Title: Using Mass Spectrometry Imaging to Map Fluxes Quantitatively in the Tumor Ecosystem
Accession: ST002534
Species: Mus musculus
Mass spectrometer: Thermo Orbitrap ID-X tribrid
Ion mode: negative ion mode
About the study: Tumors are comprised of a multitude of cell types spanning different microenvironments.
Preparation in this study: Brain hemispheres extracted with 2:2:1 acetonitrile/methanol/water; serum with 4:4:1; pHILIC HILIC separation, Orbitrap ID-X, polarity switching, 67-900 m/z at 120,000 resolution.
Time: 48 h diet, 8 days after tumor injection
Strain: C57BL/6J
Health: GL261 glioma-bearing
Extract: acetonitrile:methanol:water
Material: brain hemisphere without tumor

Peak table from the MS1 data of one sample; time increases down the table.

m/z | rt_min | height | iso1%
94.001 | 13.99 | 1.6e3 | -
191.017 | 14.03 | 1.8e3 | -
94.993 | 14.06 | 2.1e4 | -
166.054 | 14.06 | 5.6e3 | -
234.920 | 14.06 | 4.8e3 | -
166.957 | 14.06 | 4.0e3 | -
121.029 | 14.06 | 3.5e3 | -
74.025 | 14.06 | 2.4e3 | -
298.906 | 14.06 | 1.3e3 | -
98.025 | 14.09 | 5.1e3 | -
85.030 | 14.09 | 4.2e3 | -
138.935 | 14.09 | 3.4e3 | -
96.960 | 14.09 | 2.7e3 | -
154.960 | 14.09 | 2.5e3 | -
179.056 | 14.09 | 1.8e3 | -
86.025 | 14.09 | 1.7e3 | -
131.035 | 14.09 | 1.6e3 | -
87.003 | 14.09 | 1.3e3 | -
99.020 | 14.13 | 4.0e3 | -
162.982 | 14.13 | 2.5e3 | -
113.036 | 14.13 | 1.6e3 | -
162.960 | 14.13 | 1.5e3 | -
94.998 | 14.13 | 1.4e3 | -
157.087 | 14.13 | 1.4e3 | -
133.014 | 14.16 | 7.7e3 | -
96.977 | 14.16 | 5.3e3 | -
178.051 | 14.16 | 4.6e3 | -
75.009 | 14.16 | 2.9e3 | -
109.041 | 14.16 | 1.4e3 | -
176.961 | 14.19 | 7.0e3 | -
93.019 | 14.19 | 6.0e3 | -
138.935 | 14.19 | 4.1e3 | -
97.041 | 14.19 | 2.6e3 | -
88.988 | 14.19 | 2.5e3 | -
418.843 | 14.19 | 2.3e3 | -
494.844 | 14.19 | 2.2e3 | -
202.079 | 14.19 | 1.9e3 | -
768.794 | 14.19 | 1.5e3 | -
113.024 | 14.19 | 1.3e3 | -
175.961 | 14.23 | 6.1e3 | -
